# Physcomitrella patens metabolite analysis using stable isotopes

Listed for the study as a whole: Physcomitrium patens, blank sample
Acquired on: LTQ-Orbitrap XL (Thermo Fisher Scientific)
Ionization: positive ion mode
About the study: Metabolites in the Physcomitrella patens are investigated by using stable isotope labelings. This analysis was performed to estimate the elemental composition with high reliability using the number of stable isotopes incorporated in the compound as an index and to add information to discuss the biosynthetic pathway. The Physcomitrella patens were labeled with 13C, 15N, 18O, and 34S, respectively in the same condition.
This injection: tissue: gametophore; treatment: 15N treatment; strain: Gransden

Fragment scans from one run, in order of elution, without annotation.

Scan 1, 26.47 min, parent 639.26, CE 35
471.20 ... 6; 621.15 ... 100

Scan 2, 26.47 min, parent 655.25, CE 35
279.27 ... 4; 416.38 ... 4; 417.25 ... 32; 499.10 ... 10; 517.19 ... 22; 609.27 ... 6; 627.32 ... 3; 636.43 ... 30; 637.24 ... 100

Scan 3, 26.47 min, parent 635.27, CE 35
468.15 ... 6; 617.24 ... 100

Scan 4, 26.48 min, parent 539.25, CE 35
275.31 ... 4; 291.10 ... 5; 292.21 ... 6; 293.16 ... 10; 523.16 ... 100

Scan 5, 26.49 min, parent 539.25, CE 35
189.15 ... 3; 197.09 ... 9; 207.18 ... 8; 255.23 ... 5; 273.14 ... 31; 291.14 ... 100; 455.20 ... 5; 520.92 ... 14

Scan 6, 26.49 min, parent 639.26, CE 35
471.24 ... 7; 620.47 ... 19; 621.23 ... 100

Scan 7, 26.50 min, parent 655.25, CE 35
279.06 ... 5; 417.08 ... 39; 499.17 ... 10; 517.13 ... 22; 609.28 ... 6; 627.29 ... 3; 636.59 ... 28; 637.27 ... 100

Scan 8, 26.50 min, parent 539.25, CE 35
275.24 ... 3; 292.16 ... 5; 293.28 ... 7; 523.13 ... 100

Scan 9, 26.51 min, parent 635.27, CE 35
468.31 ... 6; 617.26 ... 100

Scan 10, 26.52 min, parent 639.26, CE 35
471.23 ... 6; 619.25 ... 13; 620.20 ... 24; 621.25 ... 100; 622.26 ... 27

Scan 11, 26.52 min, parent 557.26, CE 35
273.20 ... 3; 291.24 ... 8; 394.21 ... 22; 420.21 ... 100; 513.19 ... 5; 521.20 ... 5; 538.33 ... 11; 539.15 ... 88; 548.40 ... 3

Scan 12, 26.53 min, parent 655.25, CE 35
279.21 ... 4; 417.20 ... 28; 499.13 ... 7; 517.14 ... 18; 609.41 ... 5; 637.11 ... 100

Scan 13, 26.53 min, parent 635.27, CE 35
468.22 ... 7; 607.31 ... 4; 617.21 ... 100

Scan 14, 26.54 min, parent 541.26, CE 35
197.12 ... 5; 207.10 ... 3; 208.28 ... 4; 274.20 ... 4; 275.24 ... 4; 291.13 ... 3; 292.26 ... 6; 293.31 ... 7; 456.25 ... 3; 523.12 ... 100

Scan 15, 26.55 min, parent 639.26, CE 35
471.21 ... 8; 619.23 ... 16; 620.50 ... 55; 621.26 ... 100; 622.19 ... 41

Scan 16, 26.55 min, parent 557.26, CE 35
273.12 ... 4; 291.05 ... 11; 394.37 ... 18; 420.24 ... 100; 513.19 ... 5; 521.13 ... 7; 539.04 ... 99; 547.95 ... 4

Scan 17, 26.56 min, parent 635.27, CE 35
468.20 ... 6; 617.21 ... 100

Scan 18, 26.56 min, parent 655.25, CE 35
279.24 ... 3; 416.48 ... 5; 417.17 ... 26; 499.21 ... 8; 517.18 ... 17; 609.28 ... 6; 636.16 ... 19; 637.21 ... 100

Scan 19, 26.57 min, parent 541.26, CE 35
197.07 ... 4; 274.26 ... 4; 275.22 ... 5; 292.14 ... 4; 293.16 ... 9; 523.16 ... 100

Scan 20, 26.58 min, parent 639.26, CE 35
471.21 ... 8; 609.09 ... 3; 619.22 ... 14; 620.45 ... 36; 621.30 ... 100; 622.33 ... 26

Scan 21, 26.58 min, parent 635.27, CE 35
468.19 ... 7; 617.18 ... 100

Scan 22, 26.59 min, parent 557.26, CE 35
273.10 ... 3; 291.11 ... 9; 394.24 ... 18; 420.18 ... 100; 513.37 ... 7; 521.07 ... 8; 538.29 ... 10; 539.06 ... 69; 547.57 ... 3; 548.32 ... 4

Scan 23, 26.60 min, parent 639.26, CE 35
472.28 ... 5; 622.21 ... 100

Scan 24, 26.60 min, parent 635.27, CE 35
469.25 ... 4; 608.36 ... 5; 618.17 ... 100

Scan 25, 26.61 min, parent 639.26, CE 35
471.23 ... 6; 619.38 ... 18; 620.44 ... 32; 621.29 ... 100; 622.31 ... 33

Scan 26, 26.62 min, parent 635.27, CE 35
468.25 ... 6; 617.21 ... 100

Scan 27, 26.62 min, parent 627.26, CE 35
463.24 ... 6; 471.20 ... 7; 581.37 ... 6; 591.27 ... 14; 608.55 ... 25; 609.19 ... 100

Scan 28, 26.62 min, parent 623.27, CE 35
460.31 ... 6; 468.20 ... 7; 577.25 ... 7; 587.21 ... 13; 605.16 ... 100

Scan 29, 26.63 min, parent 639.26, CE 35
472.21 ... 4; 622.20 ... 100

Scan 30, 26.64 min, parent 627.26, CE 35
445.33 ... 3; 463.23 ... 8; 471.22 ... 8; 489.06 ... 4; 581.30 ... 6; 590.36 ... 4; 591.23 ... 14; 592.26 ... 5; 607.47 ... 16; 608.38 ... 30; 609.22 ... 100; 610.22 ... 29

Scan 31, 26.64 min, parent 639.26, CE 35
471.29 ... 7; 593.07 ... 3; 620.38 ... 15; 621.25 ... 100

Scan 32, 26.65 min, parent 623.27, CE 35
460.25 ... 7; 468.08 ... 8; 577.27 ... 7; 587.17 ... 13; 605.21 ... 100

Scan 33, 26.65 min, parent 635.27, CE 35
468.29 ... 7; 617.24 ... 100

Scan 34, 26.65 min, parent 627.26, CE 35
464.26 ... 5; 472.11 ... 7; 582.23 ... 8; 592.19 ... 15; 609.55 ... 10; 610.16 ... 100

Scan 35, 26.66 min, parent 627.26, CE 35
445.26 ... 3; 463.26 ... 8; 471.22 ... 7; 489.17 ... 3; 581.38 ... 7; 590.32 ... 4; 591.16 ... 13; 592.27 ... 4; 607.36 ... 15; 608.43 ... 36; 609.23 ... 100; 610.17 ... 32

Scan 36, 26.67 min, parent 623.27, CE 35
460.19 ... 6; 468.15 ... 8; 486.04 ... 3; 577.24 ... 7; 587.14 ... 11; 605.16 ... 100

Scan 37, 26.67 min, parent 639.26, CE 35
471.15 ... 7; 620.45 ... 19; 621.25 ... 100

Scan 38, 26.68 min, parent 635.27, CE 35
468.22 ... 7; 617.18 ... 100

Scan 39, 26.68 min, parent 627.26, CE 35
464.27 ... 4; 472.12 ... 6; 582.41 ... 5; 592.12 ... 11; 610.14 ... 100

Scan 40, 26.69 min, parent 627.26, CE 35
463.24 ... 5; 471.17 ... 8; 489.26 ... 4; 581.26 ... 5; 582.31 ... 3; 591.17 ... 11; 592.20 ... 4; 607.21 ... 13; 608.25 ... 28; 609.23 ... 100; 610.16 ... 29

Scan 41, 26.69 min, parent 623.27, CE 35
460.26 ... 5; 468.22 ... 8; 577.33 ... 8; 587.19 ... 12; 605.16 ... 100

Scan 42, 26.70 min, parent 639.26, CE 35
471.23 ... 5; 621.12 ... 100

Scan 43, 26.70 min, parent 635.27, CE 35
468.21 ... 7; 617.21 ... 100

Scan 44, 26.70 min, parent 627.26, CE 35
464.18 ... 4; 472.13 ... 7; 490.15 ... 3; 582.19 ... 7; 592.25 ... 10; 610.15 ... 100

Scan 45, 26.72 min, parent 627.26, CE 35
463.18 ... 7; 471.16 ... 10; 489.10 ... 5; 581.31 ... 7; 590.16 ... 3; 591.22 ... 10; 592.27 ... 4; 607.42 ... 18; 608.44 ... 35; 609.21 ... 100; 610.20 ... 32

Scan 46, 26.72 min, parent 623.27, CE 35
460.24 ... 7; 468.13 ... 9; 577.28 ... 7; 587.17 ... 10; 605.18 ... 100

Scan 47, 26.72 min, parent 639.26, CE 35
471.23 ... 7; 620.41 ... 16; 621.25 ... 100

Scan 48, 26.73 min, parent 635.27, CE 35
468.17 ... 6; 617.22 ... 100

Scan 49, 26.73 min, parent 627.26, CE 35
464.20 ... 5; 472.29 ... 5; 582.24 ... 6; 592.14 ... 10; 610.17 ... 100

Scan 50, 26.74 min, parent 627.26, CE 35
463.26 ... 8; 471.16 ... 8; 489.15 ... 5; 581.29 ... 6; 591.17 ... 10; 592.25 ... 3; 607.20 ... 12; 608.34 ... 37; 609.24 ... 100; 610.16 ... 33

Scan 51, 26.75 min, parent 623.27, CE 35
460.22 ... 6; 468.12 ... 8; 486.03 ... 3; 577.29 ... 7; 587.18 ... 10; 605.18 ... 100

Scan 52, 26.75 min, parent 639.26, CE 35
471.28 ... 5; 620.42 ... 12; 621.27 ... 100

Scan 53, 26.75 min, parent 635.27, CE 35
468.27 ... 7; 617.21 ... 100

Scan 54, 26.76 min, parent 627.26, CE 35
464.21 ... 4; 472.25 ... 5; 582.27 ... 7; 592.09 ... 9; 610.18 ... 100

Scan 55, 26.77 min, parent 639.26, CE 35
471.23 ... 9; 619.29 ... 15; 620.36 ... 34; 621.24 ... 100; 622.25 ... 34

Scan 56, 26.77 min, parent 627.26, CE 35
463.14 ... 8; 471.05 ... 10; 489.17 ... 4; 581.17 ... 8; 591.08 ... 14; 608.62 ... 32; 609.23 ... 100

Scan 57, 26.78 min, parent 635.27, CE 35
468.24 ... 7; 617.22 ... 100

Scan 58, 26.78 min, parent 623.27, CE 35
460.26 ... 7; 468.14 ... 8; 577.29 ... 7; 587.18 ... 11; 605.16 ... 100

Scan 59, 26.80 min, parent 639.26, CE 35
471.23 ... 9; 619.38 ... 17; 620.51 ... 44; 621.29 ... 100; 622.25 ... 30

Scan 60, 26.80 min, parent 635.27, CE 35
468.17 ... 7; 617.26 ... 100

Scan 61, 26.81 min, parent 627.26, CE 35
445.28 ... 3; 463.16 ... 7; 471.14 ... 8; 489.16 ... 4; 581.46 ... 6; 591.09 ... 11; 608.52 ... 18; 609.21 ... 100

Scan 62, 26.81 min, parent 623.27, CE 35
460.20 ... 7; 468.17 ... 8; 577.24 ... 8; 587.18 ... 10; 605.16 ... 100

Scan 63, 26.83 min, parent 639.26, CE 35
471.30 ... 8; 619.38 ... 18; 620.46 ... 35; 621.23 ... 100; 622.24 ... 33

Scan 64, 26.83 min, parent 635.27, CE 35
468.15 ... 8; 617.15 ... 100

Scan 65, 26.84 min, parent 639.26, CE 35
472.24 ... 5; 622.24 ... 100

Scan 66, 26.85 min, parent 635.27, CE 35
469.21 ... 6; 618.25 ... 100

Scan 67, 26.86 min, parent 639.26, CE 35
471.24 ... 8; 619.37 ... 18; 620.41 ... 31; 621.24 ... 100; 622.35 ... 32

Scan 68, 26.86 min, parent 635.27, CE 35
468.25 ... 6; 617.24 ... 100

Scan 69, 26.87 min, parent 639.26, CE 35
472.27 ... 6; 622.18 ... 100

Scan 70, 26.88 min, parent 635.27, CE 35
469.24 ... 6; 617.67 ... 12; 618.30 ... 100

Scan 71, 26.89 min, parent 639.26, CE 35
471.26 ... 9; 619.29 ... 15; 620.47 ... 43; 621.26 ... 100; 622.27 ... 34

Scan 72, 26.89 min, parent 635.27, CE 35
468.23 ... 7; 617.24 ... 100

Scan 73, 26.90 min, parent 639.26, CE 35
472.28 ... 5; 622.21 ... 100

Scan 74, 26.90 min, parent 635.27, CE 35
469.21 ... 5; 618.15 ... 100
